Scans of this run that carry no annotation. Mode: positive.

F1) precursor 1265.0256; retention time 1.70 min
241.1130|9.1%
625.2933|6.7%
640.8023|7.5%
641.5837|7.8%
643.8707|9.8%
643.9547|7.5%
644.0132|100.0%
645.0132|12.9%
646.0412|6.0%
646.1020|6.7%
648.5655|10.5%
752.8646|12.1%
816.8260|10.5%
850.5474|8.8%
862.8292|5.6%
1041.6992|9.3%
1041.9448|8.0%
1065.5736|7.4%
1085.5109|4.6%
1106.5275|13.2%
1112.8113|14.9%
1139.4432|14.7%
1175.4818|6.5%

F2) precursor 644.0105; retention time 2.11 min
105.9852|25.1%
188.0169|14.8%
257.0712|13.4%
268.9146|11.2%
302.2092|17.0%
385.8519|9.5%
393.9701|14.8%
436.2697|8.4%
447.2264|8.7%
455.9745|24.9%
523.7438|14.0%
540.0057|19.0%
540.0373|18.7%
541.0262|24.0%
558.0272|8.1%
562.9979|10.9%
573.9623|14.3%
582.0226|19.6%
599.9783|17.3%
601.9698|25.7%
602.0281|100.0%
603.0461|15.9%
604.0257|25.1%
605.4196|11.5%
617.9894|22.1%
639.9652|18.2%
640.8986|12.6%

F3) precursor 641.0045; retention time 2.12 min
188.0102|13.2%
266.9261|9.9%
306.0778|11.6%
309.9886|13.4%
353.1615|5.1%
393.9539|8.4%
400.9127|8.8%
402.2494|12.5%
441.8330|9.0%
455.9805|5.3%
488.7310|8.8%
503.1203|8.4%
507.1670|6.6%
521.9792|11.4%
525.0654|12.7%
529.2818|16.0%
541.9923|10.6%
543.0032|11.6%
562.0229|13.2%
582.0210|15.8%
602.0436|100.0%
603.0374|6.1%
603.2225|14.3%
619.9797|10.5%
621.8981|11.4%
622.0392|16.1%
622.9778|11.9%
637.9662|9.5%

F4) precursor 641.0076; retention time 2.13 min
133.0190|11.7%
269.9822|20.1%
393.9707|12.2%
455.9747|14.2%
460.1610|16.5%
470.5289|20.8%
474.0343|12.7%
477.8815|12.4%
497.0009|10.1%
517.9879|11.5%
518.0162|12.9%
538.0101|7.9%
539.9042|17.2%
551.3228|6.5%
582.0144|28.5%
599.9656|7.9%
602.0234|100.0%
602.1091|11.3%
602.9611|5.7%

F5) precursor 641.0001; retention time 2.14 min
258.9785|23.8%
345.9634|14.2%
352.9522|13.5%
362.9485|6.7%
412.4210|8.3%
416.7588|15.1%
448.8039|17.1%
482.9247|13.5%
495.9922|15.5%
525.8022|11.0%
526.9443|10.6%
538.0253|17.5%
541.0336|15.7%
562.9795|19.8%
583.0214|17.1%
584.0339|23.6%
597.3807|7.6%
600.8161|14.8%
601.9650|11.9%
602.0206|100.0%
602.1408|11.5%
603.0341|8.5%
603.0742|8.1%
605.3031|11.0%
622.0586|15.5%

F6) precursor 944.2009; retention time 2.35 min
267.0105|6.4%
323.1740|100.0%
324.1777|14.3%
325.2001|6.0%
326.0535|6.7%
411.7461|10.0%
446.4916|7.8%
453.1869|6.8%
480.4411|12.3%
503.8979|5.8%
524.9576|4.7%
540.9305|6.3%
557.6802|10.8%
572.8135|8.0%
592.7602|9.6%
630.0984|7.4%
639.7117|6.8%
641.9247|5.1%
643.8356|9.3%
678.0907|5.8%
724.0185|5.1%
744.7771|4.7%
772.9017|7.0%
780.6544|6.1%
824.9047|7.9%
847.1844|5.2%
855.1113|4.7%
884.3322|5.4%

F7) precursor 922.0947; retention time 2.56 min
147.0122|8.3%
209.0107|4.9%
226.0234|6.3%
289.0986|9.5%
301.0758|100.0%
302.0778|15.6%
303.0822|5.1%
305.2623|5.5%
323.0490|13.1%
327.0610|7.3%
442.0429|6.3%
499.8911|4.1%
524.8940|6.2%
527.1638|5.1%
543.8155|4.8%
556.5864|6.6%
561.0440|4.4%
644.0119|7.8%

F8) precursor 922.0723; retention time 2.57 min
301.0755|100.0%
302.0791|18.5%
304.2768|5.7%
329.0612|8.2%
424.9931|4.2%
454.4445|7.2%
458.9883|5.0%
471.1218|5.2%
526.6707|5.4%
526.8524|5.4%
527.1089|6.4%
535.8862|8.3%
571.5583|6.5%
596.9899|4.4%
622.0503|5.9%
644.0276|4.8%
672.0380|4.5%
678.0397|6.8%
683.1960|4.6%
732.0984|5.4%
802.8192|4.3%
908.1683|5.7%

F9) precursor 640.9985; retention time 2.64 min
135.9625|20.0%
197.0483|35.9%
300.9776|55.4%
383.1362|30.2%
391.1057|37.9%
425.9539|25.6%
486.0135|45.1%
501.8369|24.6%
514.8055|25.6%
519.0236|45.1%
520.0077|33.3%
533.1814|17.9%
538.1425|28.7%
540.0124|41.0%
562.0405|16.9%
582.0521|45.6%
590.0621|22.6%
597.2501|24.6%
602.0232|100.0%
602.1249|52.8%
602.9973|84.1%
603.5875|33.8%
604.0345|29.2%
606.0941|21.0%
620.0306|47.7%
630.9991|20.0%
638.9450|28.7%
639.2416|41.0%

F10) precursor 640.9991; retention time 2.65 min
205.9729|9.5%
251.0987|7.0%
309.0311|16.6%
381.1487|9.4%
411.1647|8.4%
418.7603|9.1%
455.9819|10.5%
457.0884|8.1%
458.9011|7.0%
471.8974|9.4%
477.8540|9.5%
517.9992|11.4%
538.0909|9.8%
540.0294|14.6%
582.0247|8.7%
582.0867|7.1%
585.0151|7.6%
602.0300|100.0%
602.1694|8.2%
603.0208|24.0%
603.1465|8.4%
607.3735|9.8%
618.0031|6.7%
619.8795|9.1%
622.0100|7.5%
625.1192|9.8%
638.9628|8.5%
640.9941|13.4%

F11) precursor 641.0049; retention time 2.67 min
229.9821|6.9%
235.0446|4.3%
255.0256|4.7%
273.1071|4.2%
293.9768|6.9%
323.0618|8.4%
411.0945|4.8%
432.0160|4.1%
456.6991|4.7%
469.0880|6.3%
480.1215|4.5%
496.9920|5.9%
542.6005|6.1%
582.0064|7.7%
602.0186|100.0%
602.1962|5.1%
603.0050|20.7%
618.2328|8.7%
633.3613|5.6%
636.9403|4.5%

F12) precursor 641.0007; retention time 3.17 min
205.0802|12.5%
261.1049|10.9%
337.8322|9.6%
343.0601|7.8%
375.0139|7.2%
376.1508|10.0%
379.0685|6.7%
390.1104|8.0%
393.9666|7.3%
422.8376|7.1%
447.9626|7.9%
455.1809|6.7%
459.9918|8.4%
478.9843|6.8%
479.9883|6.2%
507.0488|9.8%
509.6844|7.2%
539.9966|9.5%
540.0477|7.4%
552.9319|6.4%
561.1471|7.8%
562.8358|7.9%
564.1240|8.0%
567.2018|10.4%
571.9938|7.3%
602.0306|100.0%
603.0185|7.2%
641.0052|33.6%

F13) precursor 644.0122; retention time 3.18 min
153.0012|12.7%
162.1035|16.3%
190.0319|14.1%
195.0190|11.6%
246.1085|14.8%
261.0838|16.9%
289.8793|17.8%
301.1178|26.6%
307.9868|18.0%
311.1248|12.2%
333.9577|12.7%
364.1462|16.3%
389.9990|12.2%
391.0499|12.0%
426.0770|14.6%
453.9818|13.5%
501.9975|15.0%
517.9935|24.3%
540.6837|12.9%
562.0141|17.6%
582.0248|22.9%
600.0410|13.9%
602.0131|100.0%
603.0017|22.7%
622.0358|14.2%
637.9793|25.5%
639.9714|17.6%
644.0110|36.9%

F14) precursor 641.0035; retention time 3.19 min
139.0405|10.2%
153.0252|16.3%
184.1001|10.4%
250.9588|9.4%
305.1062|8.4%
343.2064|10.4%
351.9092|12.0%
392.9812|10.5%
399.1542|9.5%
402.1597|7.3%
408.0623|12.7%
415.9973|8.2%
431.9160|9.7%
435.0401|8.4%
517.9839|8.2%
522.0198|9.4%
539.9781|8.5%
563.0091|9.4%
571.9647|13.4%
577.2637|9.9%
582.0285|17.7%
586.9027|8.2%
602.0200|100.0%
602.1299|8.1%
603.0276|25.2%
622.0119|6.9%
622.2118|9.5%
623.0316|8.6%

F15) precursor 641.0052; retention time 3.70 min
140.0697|10.3%
159.0652|8.3%
192.0646|10.9%
251.1771|11.7%
316.9994|9.3%
317.0673|16.9%
324.0800|11.3%
324.1750|8.6%
380.1413|9.0%
392.0823|9.4%
395.1653|9.8%
413.1375|8.4%
442.1523|9.9%
455.9936|8.3%
458.1999|10.3%
500.1092|11.3%
523.1371|12.7%
540.0090|14.0%
572.7383|11.3%
578.1502|11.0%
582.0344|12.7%
588.2016|12.2%
591.1066|10.6%
602.0217|100.0%
603.0208|21.5%
619.9991|9.9%
621.9627|8.7%
641.0113|49.0%

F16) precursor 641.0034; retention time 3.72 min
277.1873|21.1%
285.1701|18.7%
289.1196|14.8%
303.1915|15.4%
311.1396|11.9%
363.2103|11.9%
383.2453|11.5%
405.6546|11.5%
428.1423|25.8%
433.0921|10.7%
435.1060|19.9%
452.1067|11.7%
456.0352|12.5%
490.0614|20.1%
519.1003|15.2%
540.0134|13.1%
541.0262|13.1%
547.2217|12.7%
549.5792|20.5%
550.9824|14.3%
552.2330|10.7%
556.2084|12.9%
583.2701|16.6%
584.0157|12.7%
602.0227|100.0%
603.0764|12.3%
605.0173|12.1%
638.2993|15.4%

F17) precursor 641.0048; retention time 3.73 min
231.0642|8.1%
276.1151|10.2%
285.1001|11.5%
295.1428|13.0%
297.0441|7.4%
305.2212|7.5%
357.1711|14.2%
361.2131|9.4%
385.0488|14.6%
391.2058|7.6%
398.1585|7.9%
405.2619|8.1%
455.9764|7.6%
460.9183|13.9%
468.9910|8.9%
472.6658|9.1%
477.2483|10.9%
517.9144|7.9%
551.3584|11.0%
598.2940|13.9%
602.0249|100.0%
602.1374|9.5%
603.0200|20.4%
603.2019|9.5%
606.3264|10.6%
632.2889|14.0%
639.3246|8.5%
641.0117|8.9%

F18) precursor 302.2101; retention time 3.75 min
109.1058|12.0%
123.0827|9.4%
131.0857|7.5%
136.0854|10.4%
158.9302|5.6%
182.1095|8.8%
185.1389|9.1%
186.0171|10.6%
186.0571|7.1%
187.1486|6.5%
199.1523|9.1%
213.1719|9.1%
214.1365|8.6%
232.9722|7.9%
243.0576|5.3%
255.2122|9.0%
256.1796|7.5%
261.0595|6.2%
263.0964|9.0%
264.1917|5.8%
272.1062|10.8%
283.1198|9.3%
293.0410|5.3%
300.2003|7.8%
302.2130|100.0%

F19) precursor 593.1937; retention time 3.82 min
137.0515|9.0%
145.1088|8.0%
161.9482|11.7%
223.1163|10.2%
253.1886|8.6%
266.9409|7.7%
279.1536|6.5%
280.0872|7.6%
285.0779|100.0%
286.0855|37.4%
288.0595|14.3%
291.1015|7.9%
297.0784|6.7%
340.0635|9.4%
379.0589|7.0%
395.2395|9.7%
406.8930|7.7%
413.1002|9.5%
413.9628|8.3%
421.0787|9.8%
426.2077|13.1%
427.2871|8.8%
443.1794|7.1%
447.1338|15.9%
504.9814|10.1%
507.9501|7.9%
516.1530|8.3%
551.1935|8.4%

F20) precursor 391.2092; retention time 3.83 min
121.0276|29.3%
131.0819|12.7%
147.0459|14.9%
149.0237|33.4%
149.1052|9.8%
175.0392|12.9%
188.1067|21.9%
199.1462|12.5%
201.1592|16.6%
210.9629|15.5%
237.1094|11.3%
240.0902|24.2%
258.1226|11.7%
270.1896|19.3%
281.1407|14.2%
284.9390|12.9%
287.0431|11.2%
289.9753|24.8%
291.1889|12.9%
305.1890|14.2%
309.0865|14.9%
309.2059|13.2%
310.9842|15.1%
339.0427|17.0%
355.1765|10.6%
386.9511|16.6%
389.1512|11.2%
391.2071|100.0%

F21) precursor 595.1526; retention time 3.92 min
147.0233|32.0%
147.0450|100.0%
202.1296|21.2%
227.0884|15.7%
234.0808|13.7%
242.1368|13.7%
287.0594|50.8%
293.1784|19.4%
310.0820|18.6%
315.1956|17.7%
330.9693|15.3%
391.0457|14.1%
407.0982|17.7%
423.0374|14.3%
434.1287|14.7%
453.8776|16.5%
475.2838|15.9%
479.2106|14.9%
481.2051|15.3%
487.5896|15.3%
534.2116|14.5%
552.2375|26.7%
552.3340|14.7%
553.2229|15.5%
565.1708|13.9%
565.2097|16.5%
570.2446|42.2%
571.2430|16.5%

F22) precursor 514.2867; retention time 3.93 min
123.0428|18.3%
126.0228|16.4%
183.1165|15.1%
208.0809|13.4%
209.1236|12.7%
211.1418|23.7%
227.1391|19.3%
235.1350|15.6%
253.1502|59.5%
257.1295|19.3%
259.1320|15.6%
261.1696|13.4%
279.1634|16.2%
279.1859|15.8%
280.1781|12.7%
323.2307|12.6%
332.7175|13.0%
335.2381|100.0%
336.2516|27.7%
353.2545|20.1%
354.2527|29.2%
372.2678|13.4%
378.1849|16.2%
415.9975|12.7%
460.2651|17.7%
461.2364|12.8%
478.2655|42.0%
479.2847|24.9%

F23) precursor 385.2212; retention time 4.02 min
133.0981|8.0%
135.0633|9.8%
143.0884|7.8%
152.0440|11.5%
160.9858|11.2%
165.1187|9.2%
169.1025|11.2%
184.0669|10.4%
187.1147|7.8%
191.0873|8.6%
197.0995|9.9%
206.0796|13.0%
222.9027|8.1%
225.8600|8.3%
228.1669|8.7%
250.9826|8.9%
255.1688|8.0%
272.2092|10.5%
291.0614|8.6%
292.1660|10.9%
295.1458|9.1%
305.9453|9.5%
312.1621|8.7%
321.1204|8.0%
336.2016|13.6%
340.1396|9.7%
359.2604|11.6%
385.2175|100.0%

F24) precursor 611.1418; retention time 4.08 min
112.0767|8.2%
119.0516|14.4%
141.0247|13.2%
147.0448|100.0%
151.0358|7.5%
155.0822|9.2%
165.0566|8.8%
199.1169|9.4%
205.1273|9.6%
247.1743|7.7%
255.1788|13.4%
259.0322|8.8%
281.2124|9.5%
282.8107|8.2%
287.0646|8.9%
303.0458|75.3%
304.0487|13.8%
316.1892|7.2%
319.2020|7.4%
320.1837|12.7%
383.1416|9.5%
414.1746|7.0%
421.0899|7.1%
435.1999|7.7%
455.1756|7.2%
466.1376|7.8%
487.1440|7.9%
571.2825|8.7%

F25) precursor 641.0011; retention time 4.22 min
137.0616|9.1%
151.0368|8.8%
253.1488|10.4%
284.8889|8.0%
319.6666|13.5%
347.2188|8.3%
367.2446|10.6%
407.1874|11.0%
413.1775|8.4%
435.1929|10.9%
451.2682|11.0%
455.1376|9.2%
457.1559|8.3%
457.2345|7.8%
457.9516|11.0%
477.1491|8.3%
478.9200|9.3%
517.1572|8.3%
519.3301|8.5%
521.8802|7.8%
533.2383|18.7%
582.0101|13.5%
583.0215|8.9%
602.0174|100.0%
605.3540|9.5%
606.3877|8.7%
609.1207|9.5%
639.4150|11.0%

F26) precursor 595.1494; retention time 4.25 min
97.0205|4.8%
97.0318|5.3%
119.0444|4.8%
119.0552|4.5%
147.0437|65.1%
148.0472|11.8%
209.1271|4.3%
287.0524|100.0%
288.0547|19.5%
289.0715|4.2%
309.0940|4.3%
343.0537|4.2%
416.2951|4.3%
444.9751|4.5%

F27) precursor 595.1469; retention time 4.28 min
137.0293|14.5%
147.0471|38.2%
181.0597|14.4%
181.1275|10.1%
188.0439|13.0%
221.1430|9.0%
246.2501|10.4%
251.0848|8.0%
262.1044|9.0%
265.1315|13.3%
265.1641|11.2%
270.1768|11.3%
272.0872|8.0%
276.1558|8.8%
287.0604|100.0%
288.0654|18.6%
289.1665|11.6%
301.1321|8.8%
365.0735|10.6%
390.1800|9.4%
402.0989|8.5%
402.1665|8.0%
443.0683|7.3%
447.1628|11.3%
493.2148|11.0%
530.1962|7.3%
551.2420|12.6%
592.3026|9.0%

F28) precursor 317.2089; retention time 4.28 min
128.0585|47.4%
137.0055|44.9%
137.0975|67.3%
141.0729|61.5%
149.1065|55.8%
153.0663|49.4%
156.0995|51.9%
160.1028|49.4%
163.0773|47.4%
169.0824|54.5%
171.0911|46.1%
177.0968|60.2%
183.1324|47.4%
189.0541|100.0%
193.1229|50.0%
201.0556|51.9%
201.1274|46.1%
203.1038|69.9%
213.1321|48.7%
228.0537|50.6%
233.0586|46.8%
237.1092|62.2%
243.1382|59.0%
255.1657|47.4%
255.2269|53.8%
270.2296|66.7%
285.0374|53.8%
289.1281|49.4%

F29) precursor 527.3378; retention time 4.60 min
107.0448|13.7%
115.0439|22.4%
129.0898|22.2%
133.1023|14.3%
164.0852|24.2%
183.1155|15.1%
187.0163|15.1%
223.0840|17.0%
232.1263|18.6%
235.1555|14.9%
241.1791|13.9%
272.0197|32.7%
305.0757|15.9%
325.1811|16.4%
337.0015|14.1%
342.2193|15.1%
347.2351|14.9%
350.1673|16.6%
351.1130|14.1%
353.1417|13.5%
374.0383|19.0%
387.1288|15.1%
406.3512|13.9%
472.3130|12.8%
493.2985|13.9%
504.1860|24.4%
525.3130|26.3%
527.3317|100.0%

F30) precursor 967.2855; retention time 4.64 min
137.0633|9.0%
145.0066|13.5%
147.0362|8.2%
151.0450|10.3%
177.0528|100.0%
177.1535|10.7%
178.0585|7.6%
179.0693|12.3%
180.0805|9.7%
222.0725|7.7%
287.0565|16.7%
325.1053|13.9%
334.1545|9.4%
341.1196|10.7%
351.0793|7.8%
355.1178|12.9%
373.1282|14.3%
374.1201|13.3%
451.1378|8.8%
479.1687|8.1%
583.1110|7.8%
614.7261|8.3%
633.2096|7.7%
636.6472|10.2%
675.2172|8.3%
679.9200|12.7%
867.1038|8.1%
875.1403|8.3%

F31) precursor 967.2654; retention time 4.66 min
145.0305|9.0%
147.0177|10.1%
147.0525|14.8%
177.0554|100.0%
178.0668|12.0%
179.0499|10.7%
180.0691|8.8%
184.0776|13.3%
201.0721|9.8%
265.0832|10.7%
287.0550|13.0%
289.0668|12.6%
343.1923|9.3%
345.2131|12.7%
364.1074|9.5%
384.2023|9.1%
393.0391|8.8%
417.0514|11.0%
450.2322|11.6%
499.1475|10.4%
622.0230|8.9%
639.2688|9.9%
709.3123|11.6%
745.6985|8.8%
753.0915|9.0%
913.8657|9.9%
921.9872|10.1%
922.9955|10.1%

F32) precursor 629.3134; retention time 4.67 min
187.0766|57.8%
187.1306|6.2%
188.0886|5.3%
199.0755|6.9%
213.0884|4.7%
269.1635|7.6%
313.1696|5.2%
315.1582|100.0%
316.1647|22.3%
316.2115|4.2%
317.1674|4.5%
441.7077|5.2%
627.3839|4.1%

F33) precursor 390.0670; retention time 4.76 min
111.0781|7.5%
119.0533|12.5%
141.0511|7.3%
143.0291|8.3%
143.0760|7.9%
147.0468|100.0%
148.0711|10.6%
149.0394|7.6%
171.0859|7.9%
180.1706|7.4%
187.1551|8.1%
189.1028|9.8%
199.1097|7.3%
203.1150|9.8%
221.0784|9.2%
270.6990|12.0%
287.0235|14.3%
325.0070|30.1%
327.0098|7.4%
331.0001|7.5%
343.0095|11.9%
344.0262|8.1%
347.0503|8.3%
357.2249|8.1%
361.0254|26.5%
362.0309|10.1%
379.0420|12.1%
379.0608|11.6%

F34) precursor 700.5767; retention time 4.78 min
119.0516|17.0%
147.0467|100.0%
177.1137|17.7%
189.1223|15.6%
223.0010|18.9%
285.0351|15.8%
287.0438|16.4%
321.2086|20.6%
327.0251|14.9%
331.0678|18.7%
343.0119|14.9%
390.0878|21.4%
415.1238|16.4%
467.6700|15.6%
491.0511|20.2%
525.3752|15.8%
557.1567|21.0%
575.2814|20.8%
597.2194|16.2%
615.0311|15.1%
615.0959|19.8%
622.0412|19.5%
633.1019|19.3%
634.0882|22.3%
635.1171|20.6%
644.0159|27.3%
645.0413|16.2%
698.4170|16.8%

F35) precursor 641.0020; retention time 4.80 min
96.0935|18.3%
147.0500|26.2%
152.9777|21.3%
247.9255|19.6%
251.1804|17.1%
289.9153|19.8%
321.0008|16.5%
346.1211|14.0%
365.0309|16.5%
377.0067|12.7%
513.2521|14.0%
518.0061|16.5%
523.2928|17.3%
527.7634|15.2%
538.0406|15.6%
540.0228|18.3%
543.1672|12.9%
553.1751|18.5%
561.9175|13.1%
562.0233|12.7%
563.2454|20.6%
581.0168|12.7%
589.3367|15.0%
601.6839|15.6%
602.0197|100.0%
602.9334|16.7%
604.0358|13.7%
641.0035|48.5%

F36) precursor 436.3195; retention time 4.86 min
107.0790|4.3%
137.0621|3.9%
147.1144|3.8%
151.0970|3.3%
188.0065|6.1%
193.1081|3.9%
199.1472|3.2%
219.1958|4.0%
238.1217|3.9%
241.1433|3.6%
262.0520|2.8%
273.1729|4.1%
276.7709|4.6%
302.1393|5.3%
303.0664|4.3%
306.2188|2.7%
312.1537|3.3%
327.1151|3.1%
334.1854|3.9%
350.1302|2.8%
358.9317|2.9%
361.2769|2.8%
365.0214|2.6%
392.3037|3.6%
403.2688|2.9%
433.3443|3.4%
434.2976|2.6%
436.3248|100.0%

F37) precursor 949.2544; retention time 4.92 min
137.0493|7.5%
138.0643|16.3%
147.0484|35.4%
201.0572|21.0%
235.0748|8.7%
237.0852|7.6%
244.0634|7.8%
249.1164|8.7%
287.0544|47.1%
289.0446|7.6%
290.0776|8.9%
305.0832|21.3%
309.1307|10.3%
325.1028|21.6%
327.1226|7.8%
337.1089|100.0%
337.1633|11.4%
338.1087|22.7%
339.1283|11.3%
355.1186|30.1%
356.1216|26.4%
357.1444|10.1%
424.3670|7.1%
554.3349|7.6%
652.9815|7.6%
691.0601|10.9%
692.2800|7.6%
889.1507|7.4%

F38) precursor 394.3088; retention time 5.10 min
126.9811|4.5%
161.1469|9.4%
182.1022|5.2%
183.1142|6.7%
191.0903|4.1%
227.1439|4.9%
229.9267|6.0%
258.9791|6.2%
264.1049|6.5%
265.1720|4.4%
266.9863|3.8%
267.9372|6.6%
273.1444|4.1%
277.1814|4.5%
285.9967|7.0%
288.9944|9.0%
289.9925|6.9%
295.0755|4.3%
300.8082|6.4%
300.9842|6.6%
307.1768|4.3%
310.9594|6.9%
312.9856|6.4%
319.1317|5.2%
339.1779|4.0%
341.2515|5.2%
355.9646|6.1%
394.3118|100.0%

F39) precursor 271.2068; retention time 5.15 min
131.0829|15.8%
132.0870|16.1%
135.1183|13.4%
143.0688|14.4%
143.0906|35.6%
147.0633|11.2%
149.0950|9.3%
155.0842|18.7%
167.0892|19.8%
168.0962|11.5%
171.1175|17.0%
181.1064|11.3%
183.1169|23.7%
185.0908|11.0%
187.1091|11.5%
187.1564|9.3%
189.0981|11.0%
189.1223|31.4%
190.0176|16.4%
196.1191|9.5%
223.1469|100.0%
224.1575|29.9%
225.1673|20.4%
238.1725|78.2%
239.1680|10.2%
253.1992|12.5%
257.0901|9.1%
257.1426|9.1%

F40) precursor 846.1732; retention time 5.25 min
131.0111|9.4%
147.0446|30.1%
151.0365|11.5%
179.0744|9.3%
225.0939|10.3%
248.0524|8.6%
256.0506|11.0%
273.0143|9.9%
308.0320|9.1%
339.2641|9.2%
355.0656|12.1%
356.0655|13.0%
357.1918|21.5%
369.1645|9.4%
415.0993|7.2%
469.2254|11.3%
483.0874|7.1%
502.2012|7.2%
503.3243|10.0%
561.1259|22.4%
562.1205|8.8%
562.1584|15.7%
616.6951|9.3%
644.0035|100.0%
644.9875|18.6%
645.0558|7.6%
646.0125|8.2%
787.7918|11.7%

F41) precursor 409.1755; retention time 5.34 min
123.0543|14.1%
150.1066|7.7%
158.0995|10.3%
163.0802|10.7%
175.1528|8.2%
190.0977|12.0%
231.0652|9.6%
238.1672|4.9%
242.0011|7.8%
245.1853|5.9%
266.1697|9.2%
286.1782|5.7%
299.0063|10.9%
299.2091|16.1%
300.2170|13.2%
325.0756|8.1%
361.1093|15.2%
389.2490|5.9%
393.3021|6.2%
409.1709|100.0%

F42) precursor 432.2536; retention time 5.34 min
120.0870|9.2%
123.1191|14.8%
144.0950|8.7%
175.0165|38.7%
179.0225|6.9%
227.0469|5.6%
231.0871|5.0%
257.1889|5.3%
263.0785|5.2%
272.0994|4.8%
275.0670|15.6%
285.2253|6.3%
331.0850|5.4%
331.1345|100.0%
332.1337|7.3%
333.1232|6.3%
361.0176|8.0%
372.1959|8.0%
379.1817|6.5%
386.3703|5.7%
387.2097|10.3%

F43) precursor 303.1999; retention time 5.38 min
95.0853|12.4%
105.0740|10.5%
119.0898|8.9%
121.1046|100.0%
122.1126|13.5%
123.1193|22.6%
129.0759|14.0%
131.0843|11.8%
137.1003|64.1%
139.1185|41.9%
140.1251|10.7%
143.0883|13.9%
147.1211|19.6%
149.0977|22.4%
149.1340|9.4%
157.1043|18.2%
159.1222|11.6%
163.1176|35.3%
171.1227|22.3%
173.1375|12.0%
175.1237|13.8%
188.9242|10.6%
199.1444|11.4%
239.1801|27.4%
242.1671|17.5%
257.1965|60.8%
258.2007|9.5%
303.2035|39.9%

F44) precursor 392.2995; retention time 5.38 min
95.0581|6.3%
118.9819|8.3%
141.0765|4.2%
147.1117|8.0%
149.0222|5.0%
163.1145|7.3%
167.1161|7.9%
188.9212|4.1%
206.0825|6.0%
213.1749|6.8%
214.1737|4.0%
216.1873|4.0%
227.0602|4.8%
233.0224|4.1%
234.1634|6.5%
247.9446|6.3%
253.1287|4.1%
257.0771|5.2%
267.1587|5.8%
279.0020|6.3%
310.0005|7.0%
313.1713|5.9%
353.9833|4.1%
355.0843|4.4%
368.1921|6.4%
373.1716|5.6%
390.3141|4.2%
392.2986|100.0%

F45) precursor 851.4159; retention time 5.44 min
302.2195|7.0%
349.0281|6.9%
365.2127|8.0%
396.1380|7.5%
398.1215|9.2%
437.1428|11.2%
437.2064|100.0%
437.3028|11.8%
437.3615|7.3%
438.2058|30.1%
438.2619|10.0%
439.3423|6.0%
454.2493|12.2%
463.1921|6.9%
469.2780|6.9%
501.1778|6.3%
518.1639|7.7%
518.3361|8.2%
519.2526|8.4%
549.2806|6.8%
591.5681|6.6%
603.2815|11.2%
621.9671|6.0%
792.0723|8.4%
811.5459|7.7%
815.3723|6.6%
816.5239|8.8%
818.4956|8.1%

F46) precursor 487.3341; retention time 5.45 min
109.0992|17.7%
119.0820|19.2%
147.1248|20.0%
149.1365|25.3%
173.1345|20.4%
175.1543|19.0%
175.1767|16.9%
177.1292|25.3%
177.1646|17.5%
187.1446|19.0%
189.1601|40.2%
189.1844|17.1%
201.1373|20.2%
217.1706|20.2%
231.1700|18.4%
233.0650|19.4%
233.1503|16.9%
249.1823|20.4%
251.1674|53.3%
255.1832|17.3%
277.1713|42.6%
299.1890|18.4%
405.3174|24.5%
423.3169|39.8%
425.3666|19.0%
451.3234|44.9%
470.3400|23.9%
487.3323|100.0%

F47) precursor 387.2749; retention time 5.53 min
135.0806|5.2%
145.0965|7.3%
146.1180|7.0%
170.1128|4.2%
172.9389|6.5%
197.1374|6.4%
199.1522|5.6%
204.9487|4.9%
208.0312|10.2%
236.0638|5.8%
241.2028|7.3%
270.1170|6.1%
277.9810|9.6%
281.1583|4.8%
303.1328|3.9%
342.1925|4.9%
369.1804|3.5%
387.2752|100.0%

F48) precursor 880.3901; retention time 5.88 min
98.9851|7.0%
104.1087|9.3%
148.0051|8.3%
155.0163|7.3%
169.0966|7.7%
184.0733|8.6%
247.1405|6.8%
266.1658|9.1%
289.1825|7.1%
299.2743|7.2%
318.2224|14.9%
319.2338|8.6%
337.0971|6.4%
405.3485|8.7%
482.1644|7.1%
556.1285|6.9%
579.3274|7.0%
580.2672|6.8%
605.0563|7.1%
620.2434|8.0%
696.7897|7.1%
701.3515|7.3%
762.3928|6.9%
813.2241|9.3%
820.3636|12.7%
820.5854|8.8%
821.3552|6.5%
880.3931|100.0%

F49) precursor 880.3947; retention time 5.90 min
203.7670|12.1%
209.0785|13.3%
226.1569|15.7%
246.8728|9.9%
259.1682|9.6%
262.7877|9.5%
299.1912|10.5%
319.2195|9.2%
354.1945|17.6%
375.0985|11.0%
378.2412|10.4%
379.2452|9.6%
461.2032|9.8%
514.2083|9.9%
520.2720|13.3%
581.7304|10.1%
610.1044|12.7%
613.3669|16.9%
640.3361|10.2%
649.7703|9.3%
691.5829|9.8%
798.9181|9.6%
820.3394|18.4%
820.3838|35.0%
821.3451|10.7%
845.3419|9.6%
847.2377|12.7%
880.3826|100.0%

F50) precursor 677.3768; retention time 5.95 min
117.0777|4.9%
118.0642|6.5%
147.1211|5.3%
155.0894|6.5%
185.0991|4.6%
191.9761|7.0%
219.1136|4.9%
244.0825|7.6%
285.1985|8.1%
297.1936|4.6%
339.1848|5.5%
347.1727|6.0%
357.8545|5.7%
359.1664|5.5%
361.1806|6.2%
369.2336|4.8%
379.0782|5.5%
403.7054|5.7%
434.1778|7.5%
451.3350|7.4%
476.9154|4.7%
481.3856|5.3%
485.3034|4.8%
510.0535|6.1%
515.3266|10.7%
517.3621|5.4%
633.4614|7.2%
677.3791|100.0%

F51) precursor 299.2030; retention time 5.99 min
121.1098|5.3%
123.1257|4.9%
129.0674|4.8%
131.0747|7.9%
132.0807|5.7%
133.1005|5.6%
145.1022|100.0%
145.1334|4.1%
146.1070|14.5%
153.1046|4.2%
159.1246|4.5%
169.0968|6.0%
171.1262|7.8%
181.0916|5.1%
185.1426|9.5%
197.1459|8.1%
211.1476|5.8%
220.1236|4.8%
247.2048|4.0%
253.1993|8.0%
255.2009|4.6%
284.1897|9.8%
285.1776|4.4%
299.1995|32.7%

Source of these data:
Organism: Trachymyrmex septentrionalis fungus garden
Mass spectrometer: maXis
Study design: Fungus gardens of the ant Trachymyrmex septentrionalis were extracted and profiled by LC-MS/MS for metabolomics. Samples are numbered fungus garden extracts with no explicit treatment groups, alongside methanol blanks and standard mixes.
Preparation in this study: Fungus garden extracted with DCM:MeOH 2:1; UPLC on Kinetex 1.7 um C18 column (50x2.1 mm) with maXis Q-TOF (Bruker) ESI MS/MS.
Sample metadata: extract: DCM:MeOH 2:1; material: fungus garden; method: C18 UHPLC, maXis Q-TOF ESI
Data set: 20180213 NSF FGA metadata MassIVE
Tags: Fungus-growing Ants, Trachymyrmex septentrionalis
